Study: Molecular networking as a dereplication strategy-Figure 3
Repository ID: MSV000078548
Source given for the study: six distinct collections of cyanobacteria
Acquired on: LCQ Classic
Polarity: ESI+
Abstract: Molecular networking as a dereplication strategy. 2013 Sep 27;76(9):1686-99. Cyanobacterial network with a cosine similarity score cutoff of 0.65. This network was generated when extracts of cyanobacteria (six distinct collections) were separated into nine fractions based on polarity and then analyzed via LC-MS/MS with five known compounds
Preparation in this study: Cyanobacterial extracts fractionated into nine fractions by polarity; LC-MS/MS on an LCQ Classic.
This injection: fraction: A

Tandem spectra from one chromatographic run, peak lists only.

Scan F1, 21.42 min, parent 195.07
| m/e | rel. int. |
| :--- | :--- |
| 88.62 | 83 |
| 129.49 | 176 |
| 132.79 | 139 |
| 137.94 | 1000 |
| 150.83 | 81 |
| 176.65 | 47 |
| 194.90 | 149 |

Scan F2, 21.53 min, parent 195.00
| m/e | rel. int. |
| :--- | :--- |
| 88.78 | 172 |
| 121.77 | 82 |
| 132.74 | 415 |
| 137.81 | 1000 |
| 138.42 | 71 |
| 150.80 | 114 |
| 176.79 | 164 |
| 178.35 | 85 |
| 179.91 | 61 |
| 195.12 | 121 |

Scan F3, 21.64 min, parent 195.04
| m/e | rel. int. |
| :--- | :--- |
| 88.84 | 189 |
| 120.79 | 29 |
| 126.86 | 68 |
| 129.69 | 34 |
| 132.85 | 286 |
| 137.94 | 1000 |
| 138.85 | 82 |
| 176.77 | 144 |
| 194.89 | 114 |

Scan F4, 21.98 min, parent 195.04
| m/e | rel. int. |
| :--- | :--- |
| 88.85 | 130 |
| 106.82 | 105 |
| 129.53 | 55 |
| 130.62 | 36 |
| 132.80 | 270 |
| 137.87 | 1000 |
| 138.86 | 172 |
| 151.04 | 82 |
| 176.63 | 182 |
| 195.03 | 106 |

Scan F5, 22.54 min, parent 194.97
| m/e | rel. int. |
| :--- | :--- |
| 68.95 | 69 |
| 88.77 | 76 |
| 122.04 | 231 |
| 129.63 | 334 |
| 131.93 | 71 |
| 132.78 | 664 |
| 137.90 | 1000 |
| 138.78 | 280 |
| 150.80 | 99 |
| 176.85 | 201 |

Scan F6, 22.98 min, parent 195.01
| m/e | rel. int. |
| :--- | :--- |
| 89.00 | 67 |
| 106.55 | 61 |
| 129.71 | 70 |
| 131.58 | 114 |
| 132.79 | 581 |
| 137.92 | 1000 |
| 175.70 | 36 |
| 176.79 | 317 |
| 194.75 | 182 |

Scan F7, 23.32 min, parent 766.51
| m/e | rel. int. |
| :--- | :--- |
| 252.54 | 190 |
| 334.98 | 224 |
| 396.75 | 264 |
| 467.02 | 114 |
| 562.18 | 116 |
| 573.28 | 132 |
| 630.57 | 170 |
| 694.98 | 132 |
| 748.52 | 320 |
| 749.14 | 1000 |

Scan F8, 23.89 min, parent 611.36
| m/e | rel. int. |
| :--- | :--- |
| 494.12 | 38 |
| 537.24 | 177 |
| 538.15 | 322 |
| 539.11 | 48 |
| 551.19 | 52 |
| 565.16 | 211 |
| 566.52 | 107 |
| 567.20 | 1000 |
| 568.22 | 307 |
| 611.11 | 550 |

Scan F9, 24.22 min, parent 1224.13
| m/e | rel. int. |
| :--- | :--- |
| 1106.11 | 103 |
| 1151.51 | 60 |
| 1152.50 | 144 |
| 1160.03 | 57 |
| 1164.48 | 77 |
| 1191.62 | 619 |
| 1192.60 | 1000 |
| 1195.34 | 150 |
| 1196.55 | 473 |
| 1224.38 | 63 |

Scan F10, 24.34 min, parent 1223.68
| m/e | rel. int. |
| :--- | :--- |
| 850.60 | 27 |
| 979.01 | 37 |
| 990.74 | 68 |
| 1038.15 | 29 |
| 1151.58 | 95 |
| 1163.58 | 224 |
| 1191.59 | 1000 |
| 1192.69 | 130 |
| 1195.61 | 235 |
| 1223.66 | 614 |

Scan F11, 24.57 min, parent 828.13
| m/e | rel. int. |
| :--- | :--- |
| 420.49 | 656 |
| 498.55 | 331 |
| 556.27 | 470 |
| 576.97 | 257 |
| 624.30 | 1000 |
| 691.54 | 915 |
| 725.26 | 311 |
| 760.02 | 352 |
| 822.01 | 245 |
| 828.36 | 345 |

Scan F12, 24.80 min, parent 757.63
| m/e | rel. int. |
| :--- | :--- |
| 417.46 | 151 |
| 438.09 | 132 |
| 551.99 | 208 |
| 573.61 | 280 |
| 610.82 | 116 |
| 660.68 | 160 |
| 689.43 | 151 |
| 739.35 | 1000 |
| 740.35 | 674 |
| 757.43 | 884 |

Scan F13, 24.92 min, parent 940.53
| m/e | rel. int. |
| :--- | :--- |
| 463.97 | 430 |
| 530.77 | 258 |
| 532.82 | 298 |
| 666.47 | 245 |
| 734.79 | 364 |
| 735.39 | 703 |
| 736.64 | 273 |
| 803.44 | 626 |
| 804.59 | 1000 |
| 901.14 | 529 |

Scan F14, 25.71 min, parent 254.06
| m/e | rel. int. |
| :--- | :--- |
| 120.84 | 57 |
| 134.93 | 69 |
| 141.99 | 46 |
| 148.72 | 135 |
| 163.00 | 69 |
| 166.77 | 50 |
| 169.99 | 46 |
| 197.84 | 62 |
| 218.95 | 978 |
| 236.93 | 1000 |

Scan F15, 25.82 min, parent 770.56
| m/e | rel. int. |
| :--- | :--- |
| 294.20 | 389 |
| 311.30 | 184 |
| 362.50 | 315 |
| 429.82 | 167 |
| 430.49 | 591 |
| 496.84 | 149 |
| 498.56 | 1000 |
| 566.53 | 563 |
| 634.33 | 675 |
| 701.89 | 284 |

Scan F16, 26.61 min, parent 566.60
| m/e | rel. int. |
| :--- | :--- |
| 226.63 | 156 |
| 294.67 | 126 |
| 362.59 | 472 |
| 417.08 | 51 |
| 430.54 | 1000 |
| 484.19 | 24 |
| 498.47 | 319 |
| 522.97 | 47 |
| 565.01 | 98 |
| 566.35 | 68 |

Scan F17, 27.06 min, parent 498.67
| m/e | rel. int. |
| :--- | :--- |
| 214.18 | 44 |
| 226.68 | 306 |
| 239.83 | 51 |
| 266.63 | 43 |
| 267.30 | 42 |
| 358.74 | 56 |
| 362.52 | 687 |
| 380.11 | 56 |
| 386.84 | 57 |
| 430.56 | 1000 |

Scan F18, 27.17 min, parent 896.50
| m/e | rel. int. |
| :--- | :--- |
| 420.49 | 363 |
| 488.63 | 184 |
| 556.41 | 721 |
| 566.55 | 124 |
| 624.46 | 287 |
| 691.18 | 182 |
| 692.40 | 1000 |
| 760.39 | 702 |
| 828.07 | 593 |
| 828.69 | 124 |

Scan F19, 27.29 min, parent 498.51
| m/e | rel. int. |
| :--- | :--- |
| 172.08 | 94 |
| 226.62 | 314 |
| 255.46 | 26 |
| 294.56 | 85 |
| 333.34 | 36 |
| 362.59 | 637 |
| 373.97 | 112 |
| 430.38 | 1000 |
| 471.32 | 36 |
| 481.45 | 58 |

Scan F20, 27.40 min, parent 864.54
| m/e | rel. int. |
| :--- | :--- |
| 320.63 | 179 |
| 524.46 | 343 |
| 592.51 | 992 |
| 659.10 | 323 |
| 660.47 | 818 |
| 688.68 | 136 |
| 727.45 | 416 |
| 728.49 | 1000 |
| 796.34 | 785 |
| 817.42 | 152 |

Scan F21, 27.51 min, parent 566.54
| m/e | rel. int. |
| :--- | :--- |
| 226.54 | 51 |
| 294.38 | 128 |
| 362.42 | 491 |
| 430.61 | 1000 |
| 441.87 | 63 |
| 457.79 | 98 |
| 498.39 | 334 |
| 533.63 | 56 |
| 564.84 | 34 |
| 566.60 | 198 |

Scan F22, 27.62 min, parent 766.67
| m/e | rel. int. |
| :--- | :--- |
| 260.74 | 97 |
| 463.48 | 87 |
| 562.76 | 65 |
| 614.42 | 150 |
| 630.88 | 131 |
| 685.05 | 83 |
| 697.70 | 77 |
| 720.62 | 108 |
| 748.52 | 88 |
| 766.36 | 1000 |

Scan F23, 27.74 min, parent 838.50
| m/e | rel. int. |
| :--- | :--- |
| 362.53 | 158 |
| 397.03 | 243 |
| 430.46 | 561 |
| 498.54 | 1000 |
| 566.12 | 374 |
| 634.37 | 401 |
| 642.35 | 158 |
| 702.41 | 404 |
| 770.60 | 348 |
| 825.62 | 248 |

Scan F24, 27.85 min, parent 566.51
| m/e | rel. int. |
| :--- | :--- |
| 226.33 | 115 |
| 226.94 | 28 |
| 294.01 | 21 |
| 294.75 | 20 |
| 362.56 | 247 |
| 430.52 | 1000 |
| 498.48 | 247 |
| 559.66 | 32 |

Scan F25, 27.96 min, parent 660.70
| m/e | rel. int. |
| :--- | :--- |
| 320.52 | 117 |
| 388.38 | 20 |
| 396.97 | 43 |
| 443.25 | 180 |
| 456.45 | 401 |
| 524.47 | 885 |
| 591.39 | 201 |
| 592.51 | 1000 |

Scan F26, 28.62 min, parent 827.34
| m/e | rel. int. |
| :--- | :--- |
| 320.36 | 221 |
| 406.66 | 323 |
| 420.11 | 85 |
| 545.27 | 131 |
| 564.74 | 87 |
| 622.21 | 179 |
| 700.28 | 82 |
| 708.77 | 96 |
| 808.95 | 111 |
| 827.10 | 1000 |

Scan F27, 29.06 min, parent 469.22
| m/e | rel. int. |
| :--- | :--- |
| 343.02 | 21 |
| 381.39 | 46 |
| 382.51 | 180 |
| 383.49 | 1000 |
| 384.50 | 145 |
| 469.17 | 60 |

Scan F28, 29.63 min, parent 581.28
| m/e | rel. int. |
| :--- | :--- |
| 421.26 | 19 |
| 422.23 | 15 |
| 449.30 | 21 |
| 450.31 | 18 |
| 507.38 | 9 |
| 508.30 | 9 |
| 509.05 | 13 |
| 553.26 | 32 |
| 554.23 | 9 |
| 581.22 | 1000 |

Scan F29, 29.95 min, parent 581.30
| m/e | rel. int. |
| :--- | :--- |
| 449.22 | 14 |
| 451.34 | 5 |
| 494.13 | 7 |
| 508.10 | 20 |
| 522.91 | 7 |
| 523.97 | 6 |
| 553.25 | 11 |
| 554.09 | 11 |
| 581.20 | 1000 |

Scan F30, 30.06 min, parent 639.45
| m/e | rel. int. |
| :--- | :--- |
| 565.23 | 283 |
| 566.14 | 365 |
| 567.15 | 73 |
| 579.18 | 50 |
| 593.15 | 244 |
| 595.19 | 719 |
| 596.23 | 278 |
| 607.08 | 58 |
| 621.16 | 78 |
| 639.15 | 1000 |

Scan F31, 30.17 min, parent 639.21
| m/e | rel. int. |
| :--- | :--- |
| 465.27 | 61 |
| 466.22 | 60 |
| 565.26 | 387 |
| 566.21 | 209 |
| 579.18 | 87 |
| 593.22 | 201 |
| 595.24 | 1000 |
| 607.12 | 42 |
| 621.07 | 73 |
| 639.11 | 537 |

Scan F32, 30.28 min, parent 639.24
| m/e | rel. int. |
| :--- | :--- |
| 465.13 | 48 |
| 466.15 | 53 |
| 565.19 | 371 |
| 566.20 | 244 |
| 579.28 | 57 |
| 593.20 | 229 |
| 595.20 | 1000 |
| 607.10 | 50 |
| 621.19 | 74 |
| 639.14 | 554 |

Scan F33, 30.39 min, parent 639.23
| m/e | rel. int. |
| :--- | :--- |
| 465.25 | 86 |
| 466.27 | 55 |
| 538.22 | 48 |
| 565.27 | 467 |
| 566.21 | 331 |
| 579.16 | 62 |
| 593.17 | 204 |
| 595.23 | 1000 |
| 621.13 | 81 |
| 639.15 | 632 |

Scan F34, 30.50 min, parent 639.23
| m/e | rel. int. |
| :--- | :--- |
| 465.06 | 40 |
| 466.17 | 137 |
| 521.15 | 32 |
| 565.21 | 413 |
| 566.15 | 463 |
| 579.20 | 51 |
| 593.20 | 363 |
| 595.26 | 1000 |
| 621.05 | 101 |
| 639.24 | 585 |

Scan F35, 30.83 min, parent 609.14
| m/e | rel. int. |
| :--- | :--- |
| 503.26 | 21 |
| 533.29 | 183 |
| 536.14 | 324 |
| 538.02 | 20 |
| 549.18 | 133 |
| 550.16 | 793 |
| 563.11 | 44 |
| 565.17 | 195 |
| 591.15 | 166 |
| 609.12 | 1000 |

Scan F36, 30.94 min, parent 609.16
| m/e | rel. int. |
| :--- | :--- |
| 531.07 | 13 |
| 533.29 | 133 |
| 536.18 | 246 |
| 537.97 | 18 |
| 549.20 | 37 |
| 550.15 | 506 |
| 563.27 | 39 |
| 565.18 | 138 |
| 591.17 | 190 |
| 609.14 | 1000 |

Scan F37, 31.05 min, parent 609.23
| m/e | rel. int. |
| :--- | :--- |
| 533.20 | 113 |
| 536.15 | 192 |
| 537.24 | 31 |
| 549.35 | 42 |
| 550.19 | 442 |
| 563.08 | 52 |
| 565.12 | 142 |
| 591.18 | 174 |
| 592.10 | 21 |
| 609.17 | 1000 |

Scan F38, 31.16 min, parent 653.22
| m/e | rel. int. |
| :--- | :--- |
| 552.36 | 34 |
| 565.18 | 305 |
| 566.11 | 128 |
| 579.22 | 79 |
| 607.14 | 244 |
| 609.21 | 1000 |
| 610.40 | 34 |
| 620.91 | 37 |
| 635.16 | 79 |
| 653.19 | 336 |

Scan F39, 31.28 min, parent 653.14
| m/e | rel. int. |
| :--- | :--- |
| 466.06 | 97 |
| 520.18 | 83 |
| 562.64 | 82 |
| 565.14 | 531 |
| 566.23 | 115 |
| 578.92 | 255 |
| 606.96 | 462 |
| 609.23 | 1000 |
| 635.18 | 305 |
| 653.22 | 668 |

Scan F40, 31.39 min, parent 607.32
| m/e | rel. int. |
| :--- | :--- |
| 506.94 | 75 |
| 533.09 | 68 |
| 534.21 | 149 |
| 535.14 | 31 |
| 536.13 | 23 |
| 547.26 | 22 |
| 548.16 | 58 |
| 549.14 | 23 |
| 579.01 | 49 |
| 607.18 | 1000 |

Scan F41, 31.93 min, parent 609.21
| m/e | rel. int. |
| :--- | :--- |
| 508.63 | 15 |
| 533.09 | 31 |
| 536.14 | 92 |
| 538.02 | 24 |
| 550.18 | 453 |
| 551.07 | 39 |
| 565.02 | 37 |
| 591.13 | 42 |
| 591.92 | 27 |
| 609.13 | 1000 |

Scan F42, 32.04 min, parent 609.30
| m/e | rel. int. |
| :--- | :--- |
| 533.08 | 52 |
| 536.24 | 120 |
| 537.28 | 47 |
| 549.21 | 49 |
| 550.15 | 437 |
| 551.23 | 88 |
| 565.17 | 98 |
| 591.06 | 133 |
| 592.38 | 40 |
| 609.13 | 1000 |

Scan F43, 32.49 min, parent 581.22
| m/e | rel. int. |
| :--- | :--- |
| 393.07 | 19 |
| 477.28 | 13 |
| 490.14 | 11 |
| 495.34 | 10 |
| 508.05 | 46 |
| 522.10 | 16 |
| 549.16 | 56 |
| 550.04 | 10 |
| 552.40 | 15 |
| 581.21 | 1000 |

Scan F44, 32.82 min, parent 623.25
| m/e | rel. int. |
| :--- | :--- |
| 533.13 | 49 |
| 536.14 | 35 |
| 550.15 | 447 |
| 551.20 | 137 |
| 577.03 | 24 |
| 579.15 | 51 |
| 595.14 | 66 |
| 605.21 | 62 |
| 606.13 | 24 |
| 623.14 | 1000 |

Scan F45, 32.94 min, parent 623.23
| m/e | rel. int. |
| :--- | :--- |
| 533.37 | 41 |
| 536.29 | 34 |
| 549.18 | 32 |
| 550.16 | 387 |
| 551.11 | 64 |
| 577.12 | 24 |
| 579.25 | 60 |
| 595.25 | 41 |
| 605.16 | 60 |
| 623.13 | 1000 |

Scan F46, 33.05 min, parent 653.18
| m/e | rel. int. |
| :--- | :--- |
| 549.16 | 113 |
| 551.23 | 24 |
| 552.22 | 55 |
| 566.14 | 340 |
| 575.18 | 53 |
| 593.09 | 104 |
| 594.04 | 78 |
| 606.99 | 32 |
| 609.11 | 312 |
| 635.11 | 1000 |

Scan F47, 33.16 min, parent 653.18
| m/e | rel. int. |
| :--- | :--- |
| 549.19 | 165 |
| 565.23 | 48 |
| 566.15 | 292 |
| 575.20 | 33 |
| 593.06 | 126 |
| 594.13 | 75 |
| 609.11 | 307 |
| 635.09 | 1000 |
| 653.20 | 32 |

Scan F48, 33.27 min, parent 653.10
| m/e | rel. int. |
| :--- | :--- |
| 549.21 | 111 |
| 566.11 | 372 |
| 575.02 | 42 |
| 593.16 | 215 |
| 594.09 | 54 |
| 607.13 | 23 |
| 609.07 | 246 |
| 635.10 | 1000 |

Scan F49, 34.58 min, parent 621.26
| m/e | rel. int. |
| :--- | :--- |
| 519.06 | 12 |
| 520.23 | 50 |
| 561.20 | 382 |
| 562.24 | 114 |
| 575.05 | 9 |
| 589.20 | 135 |
| 590.31 | 8 |
| 593.23 | 22 |
| 621.19 | 1000 |

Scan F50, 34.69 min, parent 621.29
| m/e | rel. int. |
| :--- | :--- |
| 514.97 | 9 |
| 519.17 | 11 |
| 520.21 | 65 |
| 547.23 | 13 |
| 561.20 | 415 |
| 562.20 | 125 |
| 589.20 | 143 |
| 590.08 | 20 |
| 593.25 | 17 |
| 621.22 | 1000 |

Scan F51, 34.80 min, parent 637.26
| m/e | rel. int. |
| :--- | :--- |
| 561.11 | 150 |
| 564.15 | 239 |
| 577.32 | 80 |
| 578.21 | 363 |
| 591.28 | 79 |
| 593.17 | 143 |
| 594.11 | 43 |
| 619.18 | 340 |
| 620.15 | 74 |
| 637.16 | 1000 |

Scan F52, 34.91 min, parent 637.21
| m/e | rel. int. |
| :--- | :--- |
| 561.29 | 198 |
| 564.09 | 248 |
| 577.22 | 89 |
| 578.16 | 457 |
| 591.20 | 70 |
| 593.15 | 220 |
| 609.07 | 21 |
| 619.18 | 313 |
| 620.31 | 19 |
| 637.15 | 1000 |

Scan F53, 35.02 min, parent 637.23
| m/e | rel. int. |
| :--- | :--- |
| 561.25 | 158 |
| 564.18 | 347 |
| 577.22 | 43 |
| 578.16 | 545 |
| 591.20 | 82 |
| 593.16 | 186 |
| 594.26 | 51 |
| 619.14 | 234 |
| 620.17 | 56 |
| 637.10 | 1000 |

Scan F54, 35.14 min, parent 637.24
| m/e | rel. int. |
| :--- | :--- |
| 536.12 | 26 |
| 561.22 | 198 |
| 564.14 | 258 |
| 577.26 | 178 |
| 578.17 | 498 |
| 591.20 | 96 |
| 593.16 | 242 |
| 619.20 | 357 |
| 620.21 | 30 |
| 637.12 | 1000 |

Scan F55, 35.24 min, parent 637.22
| m/e | rel. int. |
| :--- | :--- |
| 559.22 | 20 |
| 561.24 | 177 |
| 564.19 | 282 |
| 577.21 | 361 |
| 578.19 | 504 |
| 591.19 | 74 |
| 593.18 | 223 |
| 609.20 | 12 |
| 619.19 | 294 |
| 637.14 | 1000 |

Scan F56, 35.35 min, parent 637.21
| m/e | rel. int. |
| :--- | :--- |
| 536.11 | 11 |
| 561.28 | 185 |
| 564.20 | 276 |
| 577.21 | 253 |
| 578.19 | 572 |
| 591.20 | 93 |
| 593.21 | 214 |
| 609.18 | 12 |
| 619.24 | 324 |
| 637.14 | 1000 |

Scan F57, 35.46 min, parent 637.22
| m/e | rel. int. |
| :--- | :--- |
| 561.16 | 195 |
| 564.15 | 327 |
| 577.25 | 85 |
| 578.15 | 638 |
| 591.03 | 48 |
| 593.13 | 261 |
| 594.12 | 34 |
| 619.17 | 265 |
| 620.16 | 61 |
| 637.15 | 1000 |

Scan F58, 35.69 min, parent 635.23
| m/e | rel. int. |
| :--- | :--- |
| 533.18 | 30 |
| 534.21 | 85 |
| 561.20 | 335 |
| 562.27 | 62 |
| 563.27 | 19 |
| 588.13 | 20 |
| 589.20 | 152 |
| 590.17 | 23 |
| 608.16 | 19 |
| 635.21 | 1000 |

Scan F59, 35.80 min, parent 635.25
| m/e | rel. int. |
| :--- | :--- |
| 460.84 | 16 |
| 520.31 | 18 |
| 534.21 | 101 |
| 545.23 | 18 |
| 560.47 | 37 |
| 561.24 | 438 |
| 562.27 | 135 |
| 588.16 | 28 |
| 589.11 | 163 |
| 635.22 | 1000 |

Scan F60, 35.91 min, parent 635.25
| m/e | rel. int. |
| :--- | :--- |
| 530.68 | 25 |
| 533.24 | 65 |
| 534.12 | 43 |
| 561.12 | 492 |
| 562.22 | 70 |
| 575.14 | 45 |
| 589.18 | 235 |
| 603.29 | 24 |
| 607.23 | 74 |
| 635.21 | 1000 |

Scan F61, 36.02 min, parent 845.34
| m/e | rel. int. |
| :--- | :--- |
| 543.18 | 251 |
| 544.18 | 21 |
| 845.32 | 1000 |

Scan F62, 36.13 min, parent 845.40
| m/e | rel. int. |
| :--- | :--- |
| 543.20 | 220 |
| 544.20 | 17 |
| 701.19 | 5 |
| 845.33 | 1000 |

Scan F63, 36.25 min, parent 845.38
| m/e | rel. int. |
| :--- | :--- |
| 543.16 | 145 |
| 544.14 | 29 |
| 845.32 | 1000 |

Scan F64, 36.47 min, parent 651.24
| m/e | rel. int. |
| :--- | :--- |
| 561.15 | 168 |
| 564.18 | 152 |
| 577.18 | 90 |
| 578.17 | 206 |
| 605.13 | 70 |
| 607.30 | 167 |
| 608.26 | 66 |
| 633.20 | 231 |
| 634.06 | 59 |
| 651.15 | 1000 |

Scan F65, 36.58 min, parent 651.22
| m/e | rel. int. |
| :--- | :--- |
| 561.19 | 152 |
| 564.12 | 122 |
| 577.21 | 82 |
| 578.17 | 288 |
| 605.16 | 75 |
| 607.19 | 238 |
| 608.28 | 42 |
| 623.16 | 50 |
| 633.15 | 262 |
| 651.15 | 1000 |

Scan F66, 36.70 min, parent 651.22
| m/e | rel. int. |
| :--- | :--- |
| 561.20 | 153 |
| 564.25 | 135 |
| 577.23 | 38 |
| 578.17 | 268 |
| 605.05 | 104 |
| 607.18 | 143 |
| 608.05 | 32 |
| 623.11 | 55 |
| 633.26 | 209 |
| 651.18 | 1000 |

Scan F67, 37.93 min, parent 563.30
| m/e | rel. int. |
| :--- | :--- |
| 420.84 | 6 |
| 461.26 | 9 |
| 462.14 | 19 |
| 463.15 | 13 |
| 517.22 | 24 |
| 534.47 | 14 |
| 535.20 | 61 |
| 536.29 | 33 |
| 561.52 | 10 |
| 563.24 | 1000 |

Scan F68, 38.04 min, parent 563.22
| m/e | rel. int. |
| :--- | :--- |
| 435.41 | 6 |
| 461.18 | 25 |
| 462.16 | 14 |
| 463.40 | 11 |
| 517.10 | 34 |
| 534.25 | 9 |
| 535.23 | 85 |
| 536.22 | 67 |
| 547.40 | 12 |
| 563.22 | 1000 |

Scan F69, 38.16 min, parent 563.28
| m/e | rel. int. |
| :--- | :--- |
| 348.95 | 5 |
| 436.41 | 5 |
| 461.89 | 69 |
| 516.99 | 11 |
| 518.33 | 8 |
| 535.15 | 149 |
| 536.36 | 15 |
| 546.79 | 5 |
| 561.59 | 27 |
| 563.21 | 1000 |

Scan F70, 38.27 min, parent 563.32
| m/e | rel. int. |
| :--- | :--- |
| 263.70 | 14 |
| 326.97 | 7 |
| 447.30 | 14 |
| 448.13 | 17 |
| 462.26 | 30 |
| 464.36 | 11 |
| 517.73 | 33 |
| 535.06 | 59 |
| 536.25 | 24 |
| 563.21 | 1000 |

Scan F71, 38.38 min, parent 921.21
| m/e | rel. int. |
| :--- | :--- |
| 538.15 | 109 |
| 624.87 | 823 |
| 626.10 | 76 |
| 641.15 | 172 |
| 642.19 | 394 |
| 643.08 | 401 |
| 801.52 | 64 |
| 849.38 | 43 |
| 861.35 | 65 |
| 903.12 | 1000 |

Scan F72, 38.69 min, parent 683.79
| m/e | rel. int. |
| :--- | :--- |
| 206.92 | 123 |
| 268.51 | 93 |
| 284.60 | 49 |
| 325.12 | 179 |
| 354.69 | 95 |
| 358.51 | 341 |
| 363.11 | 93 |
| 372.67 | 59 |
| 381.43 | 465 |
| 428.76 | 1000 |

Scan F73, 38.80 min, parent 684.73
| m/e | rel. int. |
| :--- | :--- |
| 325.20 | 165 |
| 341.15 | 44 |
| 354.83 | 63 |
| 356.23 | 44 |
| 357.62 | 40 |
| 358.45 | 492 |
| 359.18 | 43 |
| 381.67 | 48 |
| 428.73 | 1000 |
| 429.81 | 211 |

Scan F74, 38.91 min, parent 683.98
| m/e | rel. int. |
| :--- | :--- |
| 325.08 | 32 |
| 340.91 | 55 |
| 342.08 | 66 |
| 342.77 | 33 |
| 354.73 | 177 |
| 358.46 | 505 |
| 381.41 | 153 |
| 428.72 | 1000 |
| 488.67 | 62 |
| 562.74 | 26 |
